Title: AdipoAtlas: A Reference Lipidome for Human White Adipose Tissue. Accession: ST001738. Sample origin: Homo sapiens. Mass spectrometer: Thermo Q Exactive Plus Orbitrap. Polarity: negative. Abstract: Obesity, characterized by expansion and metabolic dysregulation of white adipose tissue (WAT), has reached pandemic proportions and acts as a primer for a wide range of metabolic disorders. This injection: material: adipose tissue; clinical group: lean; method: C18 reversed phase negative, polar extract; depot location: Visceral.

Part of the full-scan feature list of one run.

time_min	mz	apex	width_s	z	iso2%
14.22	134.865	1.4e6	12	-	-
14.33	212.075	1.6e6	7	-	-
14.35	112.986	3.6e6	3	-	-
14.39	112.986	3.7e6	5	-	-
14.39	132.868	2.9e6	24	-	-
14.39	134.865	1.4e6	8	-	-
14.42	526.448	1.4e7	10	1	6
14.42	516.419	3.2e6	11	1	32
14.42	242.943	1.4e6	86	-	-
14.44	112.986	3.8e6	8	-	-
14.44	212.075	1.8e6	24	-	-
14.49	132.868	2.8e6	4	-	-
14.61	132.868	3.1e6	11	-	-
14.62	134.865	1.8e6	38	-	-
14.66	112.986	3.5e6	3	-	-
14.67	719.535	2.0e6	15	1	10
14.69	132.868	2.8e6	3	-	-
14.75	132.868	2.8e6	6	-	-
14.78	112.986	3.4e6	6	-	-
14.78	212.075	1.7e6	5	-	-
14.82	112.986	3.2e6	3	-	-
14.85	132.868	2.8e6	14	-	-
14.86	745.550	1.7e6	16	1	11
14.95	212.075	1.8e6	3	-	-
15.01	212.075	1.6e6	2	-	-
15.02	528.463	1.8e7	13	1	6
15.02	518.434	3.5e6	15	1	31
15.05	212.075	1.8e6	6	-	-
15.08	112.986	3.2e6	3	-	-
15.10	132.868	3.0e6	4	-	-
15.15	212.075	1.8e6	5	-	-
15.16	174.956	3.1e6	30	-	-
15.17	134.865	1.6e6	11	-	-
15.22	132.868	3.5e6	7	-	-
15.22	112.986	4.0e6	12	-	-
15.24	132.868	3.2e6	3	-	-
15.25	134.865	2.1e6	8	-	-
15.29	212.075	1.6e6	7	-	-
15.33	112.986	3.7e6	13	-	-
15.34	132.868	3.1e6	4	-	-
15.34	134.865	1.9e6	13	-	-
15.45	212.075	1.7e6	11	-	-
15.50	112.986	3.2e6	5	-	-
15.57	112.986	3.4e6	3	-	-
15.63	212.075	1.7e6	11	-	-
15.67	112.986	3.4e6	8	-	-
15.77	112.986	3.5e6	4	-	-
15.78	212.075	1.7e6	11	-	-
15.80	132.868	3.1e6	12	-	-
15.80	134.865	1.9e6	6	-	-
15.80	174.956	3.2e6	16	-	-
15.80	242.943	1.4e6	3	-	-
15.81	112.985	4.5e6	4	-	-
15.83	112.986	4.7e6	3	-	-
15.83	248.960	2.0e6	10	-	-
15.85	132.868	3.6e6	4	-	-
15.85	134.865	2.1e6	10	-	-
15.87	174.956	3.4e6	9	-	-
15.88	316.948	1.6e6	22	-	-
15.92	112.986	4.7e6	3	-	-
15.99	554.479	1.9e6	13	1	-
16.00	212.075	1.6e6	6	-	-
16.01	134.865	1.8e6	2	-	-
16.04	134.865	1.5e6	11	-	-
16.05	248.960	1.9e6	10	-	-
16.05	212.075	1.6e6	2	-	-
16.06	242.943	1.4e6	19	-	-
16.07	112.985	5.7e6	12	1	1
16.08	174.956	4.0e6	8	1	1
16.08	158.978	1.7e6	12	1	15
16.09	112.985	5.5e6	4	1	2
16.10	740.546	4.0e6	13	1	10
16.12	212.075	1.7e6	5	-	-
16.18	747.566	1.8e7	16	1	11
16.18	773.534	5.7e6	10	1	11
16.18	580.494	4.5e6	10	1	8
16.18	906.616	2.4e6	9	1	17
16.19	112.985	3.3e6	3	-	-
16.24	112.985	2.5e6	7	-	-
16.29	764.523	1.8e6	8	1	13
16.33	815.553	1.4e6	17	-	-
16.35	132.868	1.9e6	9	-	-
16.35	212.075	1.8e6	11	-	-
16.40	174.956	1.6e6	5	-	-
16.42	112.985	1.6e6	7	-	-
16.47	174.956	1.4e6	4	-	-
16.50	776.545	5.1e6	13	1	11
16.54	212.075	1.8e6	14	-	-
16.56	826.560	1.2e7	12	1	-
16.56	852.576	3.3e6	13	-	-
16.59	853.579	1.7e6	13	-	-
16.64	174.956	1.3e6	5	-	-
16.69	600.521	9.3e6	13	-	-
16.73	601.524	3.7e6	13	1	3
16.74	212.075	1.9e6	3	-	-
16.80	212.075	1.8e6	5	-	-
16.82	802.560	1.8e7	16	1	13
16.82	828.576	4.4e6	15	1	13
16.82	749.581	2.3e6	14	1	11
16.88	212.075	1.8e6	10	-	-
16.92	174.956	1.4e6	5	-	-
16.94	112.985	1.7e6	6	-	-
16.98	174.956	1.6e6	4	-	-
17.00	112.985	1.7e6	11	-	-
17.00	132.868	1.4e6	16	-	-
17.01	174.956	1.5e6	3	-	-
17.07	174.956	1.5e6	4	-	-
17.12	797.604	7.2e6	13	1	12
17.15	212.075	1.8e6	4	-	-
17.20	810.565	3.0e6	13	1	14
17.23	112.985	1.8e6	8	-	-
17.24	174.956	1.6e6	5	-	-
17.27	212.075	1.8e6	6	-	-
17.31	174.956	1.7e6	3	-	-
17.33	132.868	1.4e6	2	-	-
17.35	132.868	1.7e6	3	-	-
17.37	132.868	1.5e6	3	-	-
17.38	212.075	1.7e6	7	-	-
17.41	722.513	3.6e6	11	1	12
17.41	748.528	2.0e6	12	1	12
17.42	174.956	1.6e6	5	-	-
17.45	212.075	1.8e6	5	-	-
17.48	582.510	7.7e6	10	1	-
17.48	786.565	2.6e6	15	1	12
17.48	112.985	1.9e6	13	-	-
17.48	812.581	1.6e6	15	1	-
17.50	174.956	1.8e6	4	-	-
17.52	174.956	1.9e6	10	-	-
17.54	212.075	1.8e6	6	-	-
17.61	112.985	2.1e6	9	-	-
17.63	212.075	1.8e6	3	-	-
17.66	612.521	9.3e6	12	1	8
17.71	212.075	1.8e6	4	-	-
17.75	775.597	2.3e6	11	-	-
17.76	212.075	1.8e6	3	-	-
17.83	804.576	2.0e7	16	1	13
17.83	778.560	6.6e6	15	1	12
17.90	212.075	1.7e6	4	-	-
17.96	854.591	5.4e6	15	1	14
17.98	212.075	1.7e6	4	-	-
18.02	174.956	1.4e6	5	-	-
18.04	212.075	1.8e6	10	-	-
18.10	112.985	1.5e6	7	-	-
18.11	174.956	1.6e6	8	-	-
18.12	766.539	1.5e6	10	1	11
18.21	174.956	1.6e6	3	-	-
18.24	830.592	7.9e6	18	1	14
18.30	112.985	2.0e6	4	-	-
18.31	212.075	1.7e6	5	-	-
18.35	132.868	1.9e6	2	-	-
18.37	174.956	2.1e6	9	-	-
18.38	112.986	2.5e6	2	-	-
18.40	212.075	1.7e6	8	-	-
18.41	112.985	2.8e6	7	-	-
18.44	174.956	2.2e6	6	-	-
18.45	132.868	2.2e6	8	-	-
18.47	112.985	2.8e6	9	-	-
18.49	212.075	1.7e6	2	-	-
18.50	174.956	2.2e6	11	-	-
18.50	132.868	2.0e6	6	-	-
18.54	788.581	1.3e6	16	-	-
18.55	112.986	2.5e6	5	-	-
18.57	132.868	1.7e6	3	-	-
18.61	212.075	1.8e6	6	-	-
18.71	212.075	1.8e6	6	-	-
18.72	132.868	2.1e6	5	-	-
18.73	750.544	3.6e6	11	-	-
18.78	751.548	1.7e6	11	-	-
18.79	112.985	2.7e6	5	-	-
18.90	212.075	1.7e6	11	-	-
18.92	112.986	3.0e6	8	-	-
18.95	174.956	2.6e6	26	-	-
18.96	112.986	3.1e6	9	-	-
18.99	112.986	2.9e6	2	-	-
18.99	132.868	2.1e6	16	-	-
19.07	855.660	1.5e6	13	1	15
19.12	112.985	2.4e6	6	-	-
19.12	212.075	1.7e6	7	-	-
19.15	803.628	2.7e6	16	1	13
19.15	174.956	2.3e6	8	-	-
19.20	212.075	1.8e6	7	-	-
19.23	832.607	4.9e6	18	1	15
19.34	112.985	2.8e6	6	-	-
19.37	132.868	1.7e6	2	-	-
19.42	132.868	1.9e6	4	-	-
19.43	212.075	1.7e6	8	-	-
19.49	132.868	2.5e6	7	-	-
19.51	212.075	1.8e6	2	-	-
19.52	112.985	3.9e6	12	-	-
19.52	134.865	1.9e6	19	-	-
19.54	112.986	4.0e6	4	-	-
19.55	132.868	2.8e6	5	-	-
19.57	112.985	4.5e6	6	-	-
19.61	174.956	3.6e6	22	-	-
19.63	212.075	1.8e6	10	-	-
19.64	132.868	2.9e6	15	-	-
19.66	174.956	3.6e6	2	-	-
19.68	112.986	4.6e6	4	-	-
19.70	112.985	4.6e6	9	-	-
19.71	622.578	3.2e6	11	1	-
19.72	248.960	1.5e6	24	-	-
19.73	174.956	3.6e6	7	-	-
19.82	174.956	3.4e6	3	-	-
19.84	112.985	4.0e6	5	-	-
19.87	132.868	2.6e6	11	-	-
19.87	212.075	1.8e6	9	-	-
19.88	174.956	3.4e6	5	-	-
19.92	134.865	1.5e6	68	-	-
19.94	112.985	4.1e6	5	-	-
19.95	174.956	3.5e6	4	-	-
19.95	212.075	1.8e6	8	-	-
19.99	112.985	3.7e6	4	-	-
20.08	212.075	1.8e6	2	-	-
20.12	857.675	8.7e6	15	1	16
20.14	212.075	1.8e6	4	-	-
20.14	112.986	2.9e6	3	-	-
20.18	112.985	3.1e6	5	-	-
20.25	112.985	3.3e6	5	-	-
20.26	212.075	1.8e6	5	-	-
20.28	112.986	3.2e6	2	-	-
20.33	212.075	1.7e6	4	-	-
20.35	174.956	3.2e6	9	-	-
20.36	831.660	6.6e6	15	1	14
20.36	112.985	3.2e6	3	-	-
20.42	112.985	3.5e6	3	-	-
20.46	112.986	3.7e6	2	-	-
20.49	112.985	3.9e6	3	-	-
20.50	212.075	1.8e6	5	-	-
20.52	112.985	4.2e6	4	-	-
20.57	174.956	3.7e6	13	-	-
20.63	212.075	1.8e6	8	-	-
20.65	676.625	4.8e6	11	1	11
20.71	248.960	1.7e6	17	-	-
20.73	132.868	2.7e6	7	-	-
20.75	212.075	1.7e6	5	-	-
20.77	112.986	5.1e6	19	-	-
20.77	174.956	4.1e6	13	-	-
20.78	248.960	1.7e6	9	-	-
20.80	650.609	4.9e6	10	1	10
20.82	132.868	2.6e6	8	-	-
20.82	212.075	1.9e6	4	-	-
20.83	174.956	3.9e6	4	-	-
20.85	112.986	4.8e6	4	-	-
20.89	174.956	3.8e6	2	-	-
20.90	692.620	2.6e6	11	1	10
20.94	212.075	1.9e6	5	-	-
20.95	248.960	1.5e6	5	-	-
20.97	845.675	2.0e6	17	1	14
20.97	248.960	1.5e6	3	-	-
20.99	212.075	1.7e6	3	-	-
21.02	132.868	2.6e6	7	-	-
21.03	212.075	1.9e6	3	-	-
21.03	248.960	1.7e6	4	-	-
21.10	248.960	1.8e6	4	-	-
21.10	316.948	1.3e6	15	-	-
21.10	134.865	1.3e6	3	-	-
21.15	666.604	1.7e6	10	1	10
21.16	212.075	2.1e6	10	-	-
21.16	112.986	5.4e6	5	-	-
21.16	174.956	4.0e6	30	-	-
21.16	132.868	2.9e6	9	-	-
21.17	134.865	1.4e6	4	-	-
21.21	316.948	1.6e6	17	-	-
21.22	112.986	5.5e6	7	-	-
21.22	248.960	2.0e6	18	-	-
21.26	132.868	3.0e6	7	-	-
21.26	134.865	1.4e6	23	-	-
21.35	212.075	1.7e6	2	-	-
21.38	112.986	5.0e6	3	-	-
21.41	212.075	1.7e6	2	-	-
21.44	132.868	2.3e6	3	-	-
21.45	112.986	4.9e6	3	-	-
21.45	859.691	4.1e6	19	1	-
21.52	212.075	1.7e6	2	-	-
21.54	174.956	3.9e6	9	-	-
21.54	248.960	1.6e6	7	-	-
21.55	212.075	1.7e6	4	-	-
21.57	316.948	1.3e6	2	-	-
21.61	248.960	1.9e6	4	-	-
21.62	112.986	5.6e6	12	-	-
21.66	112.986	5.7e6	3	-	-
21.66	212.075	1.8e6	19	-	-
21.67	132.868	2.8e6	2	-	-
21.73	132.868	2.8e6	5	-	-
21.73	248.960	2.2e6	7	-	-
21.75	316.948	1.7e6	11	-	-
21.75	134.865	1.4e6	7	-	-
21.76	112.986	5.9e6	5	-	-
21.76	248.960	2.1e6	2	-	-
21.76	678.641	2.0e6	10	1	12
21.80	134.865	1.4e6	5	-	-
21.80	132.868	2.9e6	8	-	-
21.81	174.956	4.1e6	121	-	-
21.84	112.986	6.0e6	2	-	-
21.86	248.960	2.3e6	6	-	-
21.86	134.865	1.4e6	4	-	-
21.89	316.948	1.9e6	8	-	-
21.91	248.960	2.4e6	5	-	-
21.93	132.868	2.9e6	6	-	-
21.95	134.865	1.3e6	9	-	-
21.96	132.868	2.9e6	5	-	-
22.01	112.986	5.9e6	3	-	-
22.02	694.636	1.6e6	10	1	10
22.05	248.960	2.5e6	7	-	-
22.06	112.986	6.1e6	3	-	-
22.11	112.986	6.3e6	2	-	-
22.13	132.868	3.0e6	10	-	-
22.14	134.865	1.4e6	11	-	-
22.16	112.986	6.3e6	2	-	-
22.19	132.868	2.8e6	2	-	-
22.20	112.986	6.5e6	2	-	-
22.21	134.865	1.4e6	4	-	-
22.24	112.986	6.8e6	6	-	-
22.24	248.960	2.8e6	20	-	-
22.28	112.986	6.9e6	6	-	-
22.31	132.868	2.9e6	9	-	-
22.33	132.868	2.8e6	2	-	-
22.42	708.651	3.0e6	9	1	13
22.44	134.865	1.4e6	13	-	-
22.47	132.868	2.7e6	3	-	-
22.50	132.868	2.7e6	3	-	-
22.52	134.865	1.3e6	6	-	-
22.55	112.986	7.0e6	16	1	-
22.58	132.868	2.8e6	10	-	-
22.60	112.986	6.9e6	2	-	-
22.63	248.960	3.0e6	16	-	-
22.69	132.868	2.7e6	12	-	-
22.76	112.986	6.7e6	3	-	-
22.79	112.986	7.1e6	2	-	-
22.82	112.986	7.3e6	5	-	-
22.89	132.868	2.7e6	8	-	-
22.89	248.960	3.2e6	32	-	-
22.89	316.948	2.8e6	64	-	-
22.94	112.986	7.3e6	6	-	-
22.94	212.075	2.0e6	86	-	-
23.01	112.986	7.3e6	5	-	-
23.08	112.986	7.3e6	4	-	-
23.12	112.986	7.3e6	5	-	-
23.21	112.986	7.1e6	2	-	-
23.23	112.986	7.5e6	5	-	-
23.30	112.986	7.5e6	6	1	-
23.30	248.960	3.2e6	8	-	-
23.33	112.986	7.4e6	3	-	-
23.36	212.075	1.8e6	14	-	-
23.37	248.960	3.1e6	3	-	-
23.39	112.986	7.4e6	3	-	-
23.40	248.960	3.2e6	4	-	-
23.45	112.986	7.7e6	4	-	-
23.49	248.960	3.3e6	6	-	-
23.52	132.868	2.0e6	13	-	-
23.59	174.956	2.7e6	31	-	-
23.63	112.986	7.8e6	16	-	-
23.63	248.960	3.1e6	6	-	-
23.66	248.960	3.0e6	2	-	-
23.68	212.075	1.8e6	8	-	-
23.72	212.075	1.8e6	11	-	-
23.73	112.986	7.7e6	9	-	-
23.75	132.868	1.6e6	2	-	-
23.78	132.868	1.7e6	4	-	-
23.85	248.960	3.1e6	12	-	-
23.91	112.986	7.8e6	11	-	-
23.93	132.868	2.1e6	11	-	-
23.94	112.986	7.6e6	2	-	-
24.01	112.986	7.5e6	2	-	-
24.08	112.986	7.8e6	3	-	-
24.10	132.868	1.4e6	7	-	-
24.10	112.986	8.2e6	4	-	-
24.20	112.986	8.2e6	6	-	-
24.20	248.960	3.2e6	16	-	-
24.23	212.075	1.9e6	21	-	-
24.23	158.978	1.4e6	13	-	-
24.29	132.868	1.6e6	4	-	-
24.30	132.868	1.8e6	2	-	-
24.42	316.948	2.9e6	90	-	-
24.42	158.978	1.3e6	3	-	-
24.47	112.986	7.8e6	3	-	-
24.49	112.986	7.9e6	3	-	-
24.51	158.978	1.3e6	6	-	-
24.54	316.948	3.0e6	30	-	-
24.55	248.960	3.4e6	13	-	-
24.55	132.868	2.1e6	30	-	-
24.63	112.986	8.1e6	5	-	-
24.65	158.978	1.5e6	8	-	-
24.70	112.986	8.5e6	5	-	-
24.70	212.075	2.0e6	129	-	-
24.71	158.978	1.5e6	12	-	-
24.75	112.986	8.5e6	11	-	-
24.85	132.868	1.6e6	3	-	-
24.90	158.978	1.5e6	4	-	-
24.94	248.960	3.4e6	8	-	-
24.95	132.868	2.1e6	7	-	-
25.00	132.868	2.2e6	4	-	-
25.02	112.986	7.7e6	3	-	-
25.07	158.978	1.4e6	8	-	-
25.12	158.978	1.4e6	5	-	-
25.15	248.960	3.6e6	27	-	-
25.15	316.948	3.2e6	39	-	-
25.16	132.868	2.3e6	2	-	-
25.18	158.978	1.4e6	5	-	-
25.21	132.868	2.3e6	2	-	-
